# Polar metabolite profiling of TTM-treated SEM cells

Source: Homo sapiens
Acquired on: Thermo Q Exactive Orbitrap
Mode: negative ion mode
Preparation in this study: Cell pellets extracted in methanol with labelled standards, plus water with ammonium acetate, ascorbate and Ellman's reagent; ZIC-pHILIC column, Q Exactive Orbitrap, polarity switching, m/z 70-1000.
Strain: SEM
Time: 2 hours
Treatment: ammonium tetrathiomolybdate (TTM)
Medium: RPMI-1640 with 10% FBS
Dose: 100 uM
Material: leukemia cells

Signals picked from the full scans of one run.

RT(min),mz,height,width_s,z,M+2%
0.75,94.980,8.1e6,27,-,-
1.30,194.906,5.5e6,71,-,-
1.35,885.553,4.4e6,13,1,-
1.35,788.548,3.9e6,14,1,-
1.41,654.303,6.8e6,10,1,5
1.43,94.980,8.6e6,28,-,-
1.43,820.573,4.8e6,45,1,16
1.45,374.245,4.6e6,23,1,-
1.49,283.264,8.0e6,23,1,-
1.49,846.591,3.7e6,39,1,-
1.51,255.232,9.8e6,25,1,-
1.55,422.996,3.8e8,21,1,8
1.55,454.968,6.1e6,23,-,-
1.55,332.005,5.6e6,21,-,-
1.55,349.008,4.9e6,21,1,10
1.55,364.985,4.6e6,26,-,-
1.55,347.034,4.6e6,18,1,-
1.55,155.000,4.2e6,26,1,6
1.56,379.006,3.2e8,21,1,8
1.56,226.017,1.0e8,22,1,5
1.56,333.013,3.3e7,21,1,15
1.56,847.004,2.9e7,16,1,24
1.56,306.985,2.3e7,21,1,9
1.56,242.012,2.2e7,21,1,5
1.56,350.975,2.2e7,21,1,-
1.60,153.996,6.8e7,23,-,-
1.62,293.175,4.3e6,40,-,-
1.62,485.991,4.0e6,39,-,-
1.64,547.962,1.3e7,25,1,38
2.05,94.980,9.8e6,66,-,-
2.20,153.996,1.7e7,9,-,-
2.28,161.035,3.8e6,15,1,-
2.30,155.985,1.1e7,17,1,32
2.37,646.986,1.2e7,22,1,14
2.53,138.019,4.1e6,5,1,-
2.59,120.999,8.5e6,29,-,-
2.59,170.001,8.1e6,12,1,32
2.59,138.019,4.6e6,10,-,-
2.60,178.992,9.2e7,76,1,-
2.60,193.007,3.0e7,87,1,4
2.60,222.981,2.6e7,60,-,-
2.60,446.970,2.1e7,58,1,8
2.60,150.002,7.6e6,75,1,-
2.72,164.989,1.1e7,77,-,-
2.72,120.999,8.8e6,32,-,-
2.72,147.020,3.8e6,75,-,-
2.74,148.994,4.6e7,77,1,4
2.74,227.019,5.4e6,15,1,-
2.74,180.987,4.1e6,75,-,-
2.80,121.029,3.7e6,15,1,-
2.87,154.014,6.7e6,13,1,-
3.01,458.908,7.3e7,23,1,17
3.01,257.030,6.2e6,28,1,-
3.09,152.989,2.3e7,6,-,-
3.09,110.991,6.6e6,6,-,-
3.11,127.003,4.3e6,15,1,-
3.12,126.968,8.3e6,6,-,-
3.14,135.056,6.6e6,10,-,-
3.14,365.974,3.8e6,18,1,11
3.16,410.959,3.7e6,20,-,-
3.20,135.056,6.4e6,15,-,-
3.20,124.994,6.3e6,7,-,-
3.24,152.989,9.9e7,8,-,-
3.26,123.056,4.0e6,21,-,-
3.28,126.968,2.9e7,11,-,-
3.28,121.040,4.1e6,20,-,-
3.32,142.963,1.3e7,11,-,-
3.35,426.936,1.2e9,24,1,12
3.35,338.957,5.9e7,19,1,12
3.35,292.964,5.6e7,24,1,13
3.35,382.947,1.7e7,24,1,16
3.35,854.885,1.0e7,15,1,42
3.35,430.926,6.6e6,19,1,-
3.37,291.956,7.1e6,24,-,-
3.39,122.991,3.1e7,8,-,-
3.39,114.968,5.3e6,26,-,-
3.39,426.961,4.7e6,24,-,-
3.41,154.963,7.9e7,29,1,9
3.41,228.950,4.7e7,30,1,9
3.41,126.968,2.9e7,18,1,9
3.43,184.961,1.7e8,31,1,10
3.43,107.991,1.7e7,96,1,-
3.45,153.992,1.1e7,19,-,-
3.45,289.953,9.0e6,23,1,-
3.45,170.958,7.9e6,26,-,-
3.45,136.004,5.7e6,30,-,-
3.47,123.008,9.4e6,28,-,-
3.47,153.006,4.9e6,25,-,-
3.47,139.989,4.5e6,6,-,-
3.51,145.014,9.0e6,18,-,-
3.53,124.994,1.3e7,108,1,-
3.53,229.958,1.1e7,49,-,-
3.55,139.989,9.3e6,5,-,-
3.55,94.980,7.0e6,17,-,-
3.56,822.911,1.7e7,20,1,-
3.58,169.991,1.0e8,9,-,-
3.60,122.991,5.5e7,15,-,-
3.62,153.992,1.1e7,8,-,-
3.64,117.019,3.8e6,16,-,-
3.66,122.991,6.2e7,6,-,-
3.70,110.991,6.9e7,22,-,-
3.70,164.017,5.8e6,36,-,-
3.76,135.986,7.8e6,106,-,-
3.76,394.923,4.3e6,17,-,-
3.78,152.989,2.4e8,31,-,-
3.78,122.991,7.0e7,17,-,-
3.79,225.996,4.8e6,83,-,-
3.79,226.009,4.0e6,75,-,-
3.81,257.955,3.7e6,13,-,-
3.87,139.989,3.1e7,17,-,-
3.87,153.992,1.3e7,29,-,-
3.87,155.976,4.2e6,8,-,-
3.89,351.978,4.5e7,87,-,-
3.89,396.969,4.4e7,26,-,-
3.89,261.973,4.3e6,20,-,-
3.91,138.019,2.6e7,23,-,-
3.91,259.969,4.1e6,26,-,-
3.93,261.980,3.2e7,85,-,-
3.93,174.983,8.1e6,21,-,-
3.95,154.984,1.3e7,62,-,-
3.95,275.972,8.8e6,64,-,-
3.97,212.983,6.9e6,30,-,-
3.97,134.007,4.9e6,71,-,-
3.97,234.984,4.7e6,84,-,-
3.99,201.991,9.0e6,83,-,-
3.99,168.045,4.4e6,31,-,-
3.99,174.001,4.2e6,74,-,-
3.99,202.986,3.9e6,10,-,-
4.00,200.017,3.4e7,82,-,-
4.02,110.991,7.1e7,11,-,-
4.02,139.989,3.2e7,15,-,-
4.02,168.984,1.8e7,106,-,-
4.02,245.981,1.6e7,83,-,-
4.02,274.979,1.3e7,83,-,-
4.02,201.001,6.3e6,84,-,-
4.02,177.979,4.8e6,69,-,-
4.02,214.995,4.0e6,20,-,-
4.06,260.980,4.2e7,85,-,-
4.06,352.980,6.0e6,57,-,-
4.06,232.985,5.7e6,23,-,-
4.10,262.983,4.3e6,18,-,-
4.16,214.986,6.0e6,37,-,-
4.18,230.989,3.9e7,83,-,-
4.18,232.973,3.4e7,86,-,-
4.18,231.982,2.9e7,84,-,-
4.18,215.994,9.0e6,72,-,-
4.20,257.981,3.7e9,86,1,11
4.20,138.986,5.2e8,84,1,5
4.20,275.979,8.6e7,85,-,-
4.20,231.989,3.5e7,86,-,-
4.20,205.986,2.8e7,86,-,-
4.20,213.991,2.4e7,82,-,-
4.20,106.996,1.2e7,85,-,-
4.20,261.973,5.8e6,15,-,-
4.20,791.015,4.5e6,10,-,-
4.22,303.974,5.9e7,85,1,12
4.22,233.981,2.9e7,84,-,-
4.22,217.986,1.4e7,84,-,-
4.22,244.973,1.0e7,85,-,-
4.23,257.967,2.6e7,87,-,-
4.23,394.986,1.4e7,57,-,-
4.23,172.022,1.2e7,80,-,-
4.23,198.001,5.0e6,45,-,-
4.25,123.998,1.0e7,84,-,-
4.25,306.966,6.1e6,51,-,-
4.25,112.986,5.3e6,49,-,-
4.27,350.975,3.1e8,88,-,-
4.27,203.994,9.5e6,83,-,-
4.27,175.009,7.5e6,52,-,-
4.27,123.994,6.5e6,62,-,-
4.27,197.982,4.3e6,10,-,-
4.27,258.091,3.9e6,23,-,-
4.29,277.975,7.5e6,86,-,-
4.29,184.022,4.2e6,39,-,-
4.29,234.969,4.2e6,62,-,-
4.29,206.990,4.0e6,76,-,-
4.29,228.996,3.9e6,86,-,-
4.31,260.987,3.5e7,85,-,-
4.31,242.981,2.3e7,83,-,-
4.31,199.009,2.2e7,85,-,-
4.31,205.974,3.9e6,59,-,-
4.33,153.992,1.3e7,22,-,-
4.33,353.974,6.8e6,54,-,-
4.33,257.959,5.6e6,36,-,-
4.35,256.973,5.0e6,25,-,-
4.37,170.995,1.5e7,85,-,-
4.37,228.007,3.7e6,75,-,-
4.43,139.989,3.3e7,15,-,-
4.43,199.982,1.2e7,78,-,-
4.43,197.480,1.1e7,76,-,-
4.43,111.994,5.9e6,44,-,-
4.45,229.986,2.9e8,86,-,-
4.45,273.976,6.9e7,86,-,-
4.45,154.984,1.2e7,23,-,-
4.45,228.978,7.2e6,60,-,-
4.46,151.981,9.6e6,82,-,-
4.46,201.020,6.6e6,15,-,-
4.46,189.991,5.9e6,77,-,-
4.48,185.968,7.5e6,76,-,-
4.48,154.996,5.0e6,38,-,-
4.48,212.017,3.8e6,11,-,-
4.50,230.981,1.1e7,82,-,-
4.50,124.986,4.8e6,38,-,-
4.52,396.969,5.3e7,34,-,-
4.52,138.019,3.3e7,22,-,-
4.52,139.989,3.2e7,14,-,-
4.52,394.943,3.1e7,87,-,-
4.52,162.002,6.1e6,55,-,-
4.54,169.991,2.1e8,86,-,-
4.54,122.991,7.4e7,10,-,-
4.54,227.004,2.4e7,83,-,-
4.54,171.987,1.1e7,84,-,-
4.54,232.992,5.3e6,38,-,-
4.56,306.985,7.9e8,90,1,1
4.56,394.922,5.9e6,49,-,-
4.56,261.989,4.2e6,18,-,-
4.58,152.989,2.6e8,71,-,-
4.58,198.990,1.8e7,84,-,-
4.60,204.978,1.0e7,83,-,-
4.60,171.014,7.5e6,75,-,-
4.60,87.995,4.8e6,57,-,-
4.60,207.982,4.1e6,49,-,-
4.60,156.001,3.9e6,24,-,-
4.62,154.003,3.7e6,55,-,-
4.64,795.937,6.1e6,23,-,-
4.66,394.991,2.7e7,109,-,-
4.66,301.010,1.1e7,69,-,-
4.66,138.989,7.4e6,29,-,-
4.66,139.985,5.4e6,62,-,-
4.66,790.968,3.9e6,10,-,-
4.68,155.000,3.5e7,87,-,-
4.68,277.995,9.6e6,71,-,-
4.68,278.983,5.4e6,33,-,-
4.69,308.980,6.8e7,86,1,-
4.69,352.970,2.8e7,87,-,-
4.69,216.978,1.3e7,82,-,-
4.69,398.966,7.3e6,20,-,-
4.71,394.964,4.0e9,117,1,8
4.71,790.940,8.1e8,62,-,-
4.71,792.938,1.9e8,59,-,-
4.71,87.883,1.8e7,56,-,-
4.71,87.996,9.2e6,60,-,-
4.71,321.985,8.6e6,29,-,-
4.71,98.743,7.0e6,122,-,-
4.71,306.966,6.0e6,17,-,-
4.73,123.986,4.2e6,92,-,-
4.75,276.987,4.2e7,76,-,-
4.75,139.989,3.2e7,5,1,-
4.75,394.986,1.8e7,37,-,-
4.75,257.992,1.7e7,83,-,-
4.75,790.998,6.0e6,32,-,-
4.75,262.988,5.8e6,48,-,-
4.77,153.996,5.1e8,90,-,-
4.77,197.986,2.0e8,90,-,-
4.77,122.991,6.7e7,22,-,-
4.77,196.978,6.2e7,88,-,-
4.77,155.992,2.4e7,88,-,-
4.77,154.984,1.3e7,14,-,-
4.77,394.999,1.1e7,71,-,-
4.77,257.999,9.5e6,67,-,-
4.77,398.956,9.0e6,57,-,-
4.77,154.996,5.5e6,30,-,-
4.81,793.940,6.1e7,59,1,-
4.83,791.943,2.7e8,62,-,-
4.83,87.885,3.1e7,56,-,-
4.83,791.015,5.8e6,38,-,-
4.83,138.991,3.9e6,20,-,-
4.83,233.976,3.9e6,83,-,-
4.85,260.992,4.0e7,74,1,-
4.87,197.977,6.5e6,13,-,-
4.89,397.963,5.7e7,105,-,-
4.89,396.969,5.4e7,16,-,-
4.89,394.930,1.1e7,95,-,-
4.89,394.922,5.5e6,22,-,-
4.89,261.973,5.2e6,16,-,-
4.89,257.959,4.2e6,13,-,-
4.91,139.989,3.0e7,11,-,-
4.92,110.991,6.9e7,8,-,-
4.92,212.017,4.0e6,21,-,-
4.94,153.992,7.9e6,16,-,-
4.98,154.984,8.1e6,11,-,-
5.00,305.051,1.4e7,14,-,-
5.02,228.012,6.2e7,20,1,5
5.02,272.002,2.9e7,21,1,-
5.02,758.968,2.7e7,25,1,21
5.02,198.014,6.6e6,17,-,-
5.04,275.012,6.2e7,24,1,-
5.04,269.038,2.9e7,20,1,6
5.04,245.015,6.5e6,17,-,-
5.04,319.003,4.8e6,10,-,-
5.04,181.991,4.4e6,15,-,-
5.06,362.992,7.5e7,23,1,5
5.06,171.077,4.1e6,17,-,-
5.10,147.030,9.1e6,16,-,-
5.13,139.989,1.2e7,7,-,-
5.19,130.087,8.8e6,16,-,-
5.23,151.981,4.3e6,18,-,-
5.27,139.989,1.2e7,17,-,-
5.27,89.024,6.5e6,13,-,-
5.27,178.992,4.1e6,51,-,-
5.31,110.991,2.6e7,6,-,-
5.31,94.980,7.1e6,25,-,-
5.31,171.004,3.9e6,17,-,-
5.36,110.991,2.2e7,13,-,-
5.48,122.991,1.8e7,13,-,-
5.48,94.980,7.6e6,11,-,-
5.48,184.961,7.4e6,67,-,-
5.65,137.104,4.1e6,20,-,-
5.67,172.025,4.7e6,45,-,-
5.69,426.936,5.9e7,46,1,-
5.82,428.931,6.7e6,45,-,-
5.90,110.991,1.1e7,17,-,-
5.90,138.019,8.7e6,59,-,-
5.90,139.989,4.6e6,37,-,-
6.11,98.743,4.3e6,45,-,-
6.23,110.991,7.3e6,13,-,-
6.25,812.921,4.4e6,60,1,-
6.38,87.885,5.8e6,8,-,-
6.48,75.009,5.6e6,9,-,-
6.52,335.042,1.3e7,5,1,-
6.59,119.035,8.0e6,5,-,-
6.61,287.040,4.1e6,22,1,-
6.63,128.035,2.1e7,20,-,-
6.63,75.009,9.5e6,9,-,-
6.65,291.052,4.4e6,12,1,-
6.67,163.024,1.1e7,24,-,-
6.67,147.030,3.8e6,18,-,-
6.69,364.990,1.5e8,18,1,8
6.69,173.009,7.7e7,18,1,1
6.69,193.035,9.6e6,16,1,-
6.69,111.008,6.2e6,18,-,-
6.69,258.061,5.3e6,15,1,-
6.69,321.000,4.4e6,18,-,-
6.71,89.024,6.3e7,9,1,1
6.71,263.040,1.7e7,18,1,2
6.71,119.035,1.4e7,7,1,-
6.71,152.035,1.3e7,14,1,-
6.71,161.009,1.1e7,6,-,-
6.71,273.999,7.4e6,17,1,-
6.71,317.051,4.1e6,20,1,-
6.73,275.040,4.7e6,15,-,-
6.75,335.061,6.3e7,22,1,2
6.75,217.035,5.9e6,24,1,-
6.75,201.040,4.9e6,16,-,-
6.77,75.009,6.2e7,5,-,-
6.77,293.051,5.1e7,42,1,2
6.77,199.024,1.9e7,14,1,-
6.77,207.051,1.1e7,15,1,-
6.77,173.026,5.8e6,9,-,-
6.77,203.036,5.6e6,8,1,41
6.77,177.040,4.8e6,38,1,-
6.77,247.026,4.2e6,25,-,-
6.79,265.056,4.9e6,15,1,-
6.80,158.014,1.3e7,5,-,-
6.86,159.010,7.0e7,10,1,79
6.86,158.014,1.7e7,7,1,19
6.86,245.010,5.2e6,10,1,-
6.88,75.009,1.3e8,9,1,1
6.88,331.011,1.0e7,10,1,-
6.88,362.053,4.8e6,10,-,-
6.88,231.050,4.7e6,37,-,-
6.90,192.051,3.0e7,14,1,2
6.90,99.009,2.4e7,13,1,4
6.94,75.009,7.1e7,6,-,-
7.02,114.056,1.2e7,6,-,-
7.04,191.019,8.6e6,16,1,-
7.05,129.019,6.3e6,15,1,-
7.05,261.061,5.0e6,32,-,-
7.05,171.041,4.6e6,17,-,-
7.05,233.030,4.2e6,20,1,-
7.07,257.981,5.3e7,5,1,10
7.07,350.975,9.9e6,5,-,-
7.07,152.988,7.9e6,5,-,-
7.07,138.986,7.9e6,5,-,-
7.07,323.062,7.2e6,17,1,-
7.07,169.991,6.8e6,5,-,-
7.07,229.986,4.5e6,5,-,-
7.09,114.056,1.6e7,10,1,-
7.13,790.940,7.6e6,5,1,21
7.17,105.019,6.5e7,3,-,-
7.19,333.018,8.0e6,16,1,6
7.19,94.980,6.8e6,27,-,-
7.27,94.980,7.3e6,9,-,-
7.38,105.019,1.7e9,12,1,1
7.38,253.002,6.1e7,21,1,3
7.38,341.018,3.8e7,10,1,2
7.38,234.991,1.2e7,10,-,-
7.38,119.035,7.9e6,17,-,-
7.40,221.035,9.0e6,26,-,-
7.42,394.965,7.9e8,5,1,8
7.42,257.981,1.5e8,5,1,17
7.42,306.985,1.1e8,5,1,8
7.42,153.997,5.6e7,5,1,5
7.42,138.986,1.4e7,6,-,-
7.42,426.936,1.3e7,5,-,-
7.42,229.986,9.3e6,9,-,-
7.42,169.991,8.6e6,5,-,-
7.42,350.975,6.9e6,5,-,-
7.42,276.987,6.9e6,5,-,-
7.42,152.988,5.7e6,5,-,-
